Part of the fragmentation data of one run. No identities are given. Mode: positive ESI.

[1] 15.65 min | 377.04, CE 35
[309.00,1.000]
[308.00,0.335]

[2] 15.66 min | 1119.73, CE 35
[1101.79,0.158]
[1015.66,1.000]
[980.07,0.153]

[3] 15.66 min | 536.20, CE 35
[527.50,0.130]
[522.37,0.131]
[519.20,0.060]
[518.27,0.402]
[516.94,0.092]
[502.39,0.086]
[500.79,0.071]
[492.21,0.064]
[490.21,0.111]
[455.12,0.069]
[448.48,0.107]
[447.11,0.342]
[435.46,0.100]
[429.07,0.488]
[420.23,0.067]
[418.06,0.096]
[406.92,0.086]
[360.10,0.086]
[356.11,0.201]
[355.12,0.060]
[340.71,0.086]
[338.73,0.106]
[325.03,0.064]
[322.13,0.077]
[318.08,0.079]
[309.20,0.072]
[300.08,0.080]
[275.99,0.098]
[268.09,0.194]
[261.15,0.073]
[233.11,0.071]
[198.20,0.068]
[195.06,1.000]
[181.04,0.102]
[179.24,0.066]
[177.07,0.444]

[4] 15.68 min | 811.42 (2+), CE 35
[1223.53,0.034]
[1222.55,0.097]
[1221.63,0.050]
[1166.50,0.065]
[1165.48,0.207]
[1164.50,0.064]
[1066.51,0.073]
[1065.39,0.047]
[995.49,0.038]
[994.40,0.026]
[801.84,0.022]
[793.61,0.115]
[788.94,0.097]
[788.30,0.146]
[780.31,0.021]
[737.44,0.307]
[736.74,1.000]
[728.06,0.062]
[723.41,0.059]
[722.71,0.100]
[681.02,0.188]
[680.19,0.516]
[666.49,0.139]
[665.81,0.035]
[538.28,0.022]
[308.20,0.021]

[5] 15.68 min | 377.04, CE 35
[308.96,1.000]
[308.00,0.328]

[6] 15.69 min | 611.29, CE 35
[601.66,0.037]
[594.27,0.054]
[593.31,0.105]
[579.24,0.417]
[578.41,0.090]
[562.35,0.037]
[450.26,1.000]
[449.20,0.789]
[448.15,0.255]
[438.16,0.137]
[437.15,0.086]
[436.24,0.064]
[405.42,0.030]
[399.30,0.871]
[398.21,0.636]
[397.23,0.401]
[370.23,0.067]
[369.31,0.101]
[368.24,0.069]
[367.17,0.084]
[366.18,0.153]
[365.18,0.049]
[338.16,0.037]
[237.14,0.065]
[236.21,0.064]
[225.18,0.026]
[224.16,0.024]
[197.18,0.040]
[196.19,0.069]
[195.11,0.139]
[193.29,0.021]
[174.20,0.038]

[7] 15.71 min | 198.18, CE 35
[181.26,0.417]
[180.21,0.439]
[170.18,0.020]
[163.34,0.205]
[152.17,0.106]
[128.33,0.309]
[123.12,0.114]
[121.28,0.515]
[114.28,0.298]
[111.32,0.403]
[107.18,0.638]
[100.34,0.321]
[97.35,0.980]
[95.25,0.497]
[93.32,0.469]
[83.24,1.000]
[81.31,0.708]
[79.28,0.249]
[71.10,0.068]
[69.34,0.494]
[67.33,0.204]

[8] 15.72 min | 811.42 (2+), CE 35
[1222.61,0.063]
[1166.49,0.029]
[1165.55,0.144]
[1164.49,0.049]
[1066.42,0.054]
[1065.48,0.038]
[995.45,0.027]
[802.00,0.028]
[794.43,0.021]
[793.67,0.058]
[789.40,0.029]
[788.46,0.190]
[737.96,0.034]
[736.90,1.000]
[728.47,0.039]
[727.64,0.026]
[723.53,0.025]
[722.79,0.136]
[681.42,0.022]
[680.31,0.505]
[671.96,0.028]
[666.36,0.139]
[308.24,0.020]

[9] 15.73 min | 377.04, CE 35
[309.08,1.000]
[308.00,0.308]

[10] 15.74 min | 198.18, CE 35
[181.28,0.385]
[180.18,0.319]
[152.20,0.051]
[141.15,0.024]
[128.33,0.338]
[125.30,0.183]
[121.27,0.588]
[114.31,0.319]
[111.15,0.410]
[107.29,0.580]
[100.22,0.368]
[97.25,0.891]
[95.31,0.435]
[93.24,0.355]
[86.31,0.209]
[83.19,1.000]
[81.28,0.592]
[79.34,0.250]
[72.40,0.217]
[69.36,0.499]

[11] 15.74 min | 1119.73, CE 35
[1102.34,1.000]
[782.38,0.353]
[537.36,0.998]

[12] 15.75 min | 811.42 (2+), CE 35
[1223.42,0.025]
[1222.53,0.089]
[1221.52,0.033]
[1166.53,0.059]
[1165.53,0.152]
[1164.66,0.105]
[1067.42,0.024]
[1066.49,0.079]
[1065.48,0.035]
[995.40,0.033]
[994.47,0.027]
[801.88,0.027]
[793.54,0.122]
[788.39,0.239]
[737.52,0.261]
[736.74,1.000]
[728.46,0.034]
[727.69,0.049]
[723.47,0.044]
[722.78,0.121]
[681.35,0.024]
[680.46,0.543]
[679.76,0.140]
[666.52,0.126]
[665.91,0.051]
[308.16,0.034]

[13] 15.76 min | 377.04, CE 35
[308.96,1.000]
[308.08,0.418]

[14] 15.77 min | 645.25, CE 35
[636.20,0.098]
[633.35,0.094]
[628.42,0.140]
[627.62,0.072]
[626.85,0.561]
[625.83,0.204]
[613.06,0.045]
[609.70,0.071]
[608.70,0.034]
[599.03,0.040]
[572.14,0.141]
[557.47,0.020]
[532.57,0.031]
[529.96,0.023]
[523.82,0.036]
[522.21,0.020]
[491.43,0.032]
[482.85,0.023]
[465.02,0.985]
[436.24,0.027]
[433.18,0.027]
[420.53,0.075]
[417.08,0.060]
[409.08,0.063]
[345.06,0.023]
[310.33,0.022]
[303.13,1.000]
[285.16,0.386]
[267.14,0.277]
[244.33,0.025]
[225.45,0.035]

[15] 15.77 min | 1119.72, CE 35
[1101.89,1.000]
[1070.55,0.469]
[1069.85,0.078]
[1013.02,0.114]
[1004.58,0.145]
[729.20,0.713]

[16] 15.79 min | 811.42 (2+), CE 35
[1223.38,0.025]
[1222.46,0.075]
[1221.52,0.039]
[1166.51,0.066]
[1165.53,0.191]
[1164.53,0.079]
[1067.51,0.033]
[1066.47,0.082]
[1065.49,0.037]
[995.45,0.039]
[994.54,0.028]
[794.43,0.035]
[793.52,0.114]
[788.52,0.260]
[737.47,0.344]
[736.75,1.000]
[728.52,0.053]
[727.67,0.034]
[722.99,0.160]
[680.92,0.179]
[680.18,0.499]
[666.88,0.026]
[666.24,0.122]
[308.27,0.025]

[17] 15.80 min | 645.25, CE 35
[626.96,0.840]
[623.54,0.024]
[582.63,0.087]
[560.18,0.028]
[538.86,0.031]
[522.51,0.023]
[482.91,0.079]
[469.11,0.038]
[465.04,0.958]
[458.82,0.022]
[450.16,0.069]
[447.33,0.033]
[436.23,0.093]
[433.52,0.050]
[417.10,0.044]
[374.34,0.024]
[330.37,0.028]
[307.27,0.023]
[303.16,1.000]
[298.16,0.028]
[285.26,0.245]
[267.10,0.175]
[241.24,0.053]
[239.25,0.024]
[225.47,0.025]

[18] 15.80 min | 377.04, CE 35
[308.96,1.000]
[308.07,0.352]

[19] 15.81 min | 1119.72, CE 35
[1083.34,1.000]
[1012.09,0.279]
[662.92,0.379]
[515.04,0.476]
[383.20,0.306]

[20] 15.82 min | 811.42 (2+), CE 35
[1223.48,0.041]
[1222.59,0.064]
[1221.82,0.037]
[1166.53,0.043]
[1165.51,0.188]
[1164.51,0.064]
[1067.54,0.024]
[1066.50,0.090]
[1065.45,0.038]
[995.51,0.031]
[994.46,0.021]
[802.09,0.032]
[794.00,0.063]
[793.16,0.064]
[788.42,0.217]
[737.44,0.290]
[736.77,1.000]
[728.60,0.046]
[727.80,0.065]
[723.50,0.041]
[722.75,0.120]
[681.38,0.025]
[680.49,0.535]
[679.80,0.092]
[666.89,0.021]
[666.15,0.132]
[439.13,0.020]
[308.26,0.028]

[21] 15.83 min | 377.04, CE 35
[333.07,0.021]
[308.97,1.000]
[307.99,0.346]

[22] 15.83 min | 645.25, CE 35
[633.92,0.031]
[628.33,0.030]
[627.16,0.485]
[626.49,0.155]
[578.46,0.032]
[567.19,0.030]
[555.25,0.026]
[539.54,0.024]
[521.43,0.028]
[482.95,0.044]
[477.43,0.034]
[465.12,0.506]
[464.46,0.102]
[447.41,0.039]
[435.98,0.055]
[429.17,0.032]
[397.48,0.032]
[359.30,0.054]
[341.13,0.024]
[303.18,1.000]
[285.18,0.132]
[267.16,0.176]

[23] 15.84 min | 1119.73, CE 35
[896.76,0.657]
[557.31,1.000]

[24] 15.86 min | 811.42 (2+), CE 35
[1223.55,0.025]
[1222.54,0.061]
[1221.54,0.029]
[1166.71,0.045]
[1165.49,0.130]
[1164.44,0.067]
[1067.52,0.021]
[1066.51,0.070]
[1065.46,0.039]
[995.62,0.021]
[994.47,0.029]
[802.17,0.042]
[793.61,0.079]
[788.56,0.240]
[737.95,0.040]
[736.88,1.000]
[727.96,0.056]
[723.50,0.029]
[722.71,0.133]
[681.37,0.030]
[680.46,0.430]
[679.83,0.076]
[671.87,0.021]
[666.89,0.026]
[666.24,0.117]
[456.26,0.023]
[308.16,0.022]

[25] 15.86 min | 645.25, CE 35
[627.01,0.479]
[626.38,0.155]
[606.53,0.027]
[599.18,0.021]
[570.42,0.037]
[560.97,0.035]
[520.57,0.049]
[503.14,0.037]
[483.56,0.028]
[482.91,0.094]
[464.99,1.000]
[441.17,0.023]
[436.18,0.050]
[433.14,0.026]
[424.77,0.022]
[404.12,0.027]
[401.26,0.038]
[303.18,0.961]
[285.18,0.205]
[267.12,0.145]

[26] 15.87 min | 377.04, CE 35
[309.00,1.000]
[307.99,0.343]

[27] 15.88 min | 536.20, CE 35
[518.08,0.190]
[513.99,0.023]
[512.84,0.034]
[504.22,0.023]
[502.39,0.038]
[500.69,0.055]
[497.10,0.022]
[492.19,1.000]
[487.76,0.093]
[474.85,0.025]
[472.33,0.059]
[451.86,0.030]
[450.20,0.463]
[403.12,0.034]
[390.09,0.030]
[384.73,0.061]
[383.80,0.030]
[356.55,0.216]
[354.76,0.029]
[338.90,0.088]
[332.33,0.051]
[303.14,0.055]
[288.19,0.917]
[280.93,0.031]
[270.13,0.023]
[244.30,0.041]
[224.27,0.025]
[195.17,0.189]
[177.17,0.432]

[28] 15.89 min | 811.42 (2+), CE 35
[1222.53,0.065]
[1166.56,0.043]
[1165.50,0.148]
[1164.48,0.068]
[1066.51,0.058]
[1065.39,0.031]
[995.45,0.025]
[793.87,0.053]
[793.26,0.034]
[789.00,0.088]
[788.39,0.126]
[737.98,0.057]
[736.90,1.000]
[728.09,0.046]
[722.93,0.135]
[680.97,0.208]
[680.18,0.382]
[666.84,0.031]
[666.18,0.089]
[308.21,0.023]

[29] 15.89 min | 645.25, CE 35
[636.41,0.085]
[626.96,0.795]
[626.05,0.108]
[613.43,0.057]
[608.94,0.023]
[595.59,0.036]
[579.36,0.032]
[563.88,0.085]
[540.39,0.022]
[487.98,0.022]
[482.89,0.072]
[478.20,0.037]
[465.08,0.919]
[446.86,0.040]
[436.25,0.033]
[421.13,0.042]
[412.77,0.023]
[358.32,0.023]
[321.18,0.029]
[303.16,1.000]
[285.18,0.311]
[273.26,0.025]
[267.13,0.262]
[239.27,0.046]

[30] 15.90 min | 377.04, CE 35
[309.04,1.000]
[308.04,0.407]

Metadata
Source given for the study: Spinacia oleracea
Instrument: LTQ-FT (Thermo Fisher Scientific)
This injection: organism: Spinacia oleracea; tissue: leaf; cultivar: Kanaji
Study: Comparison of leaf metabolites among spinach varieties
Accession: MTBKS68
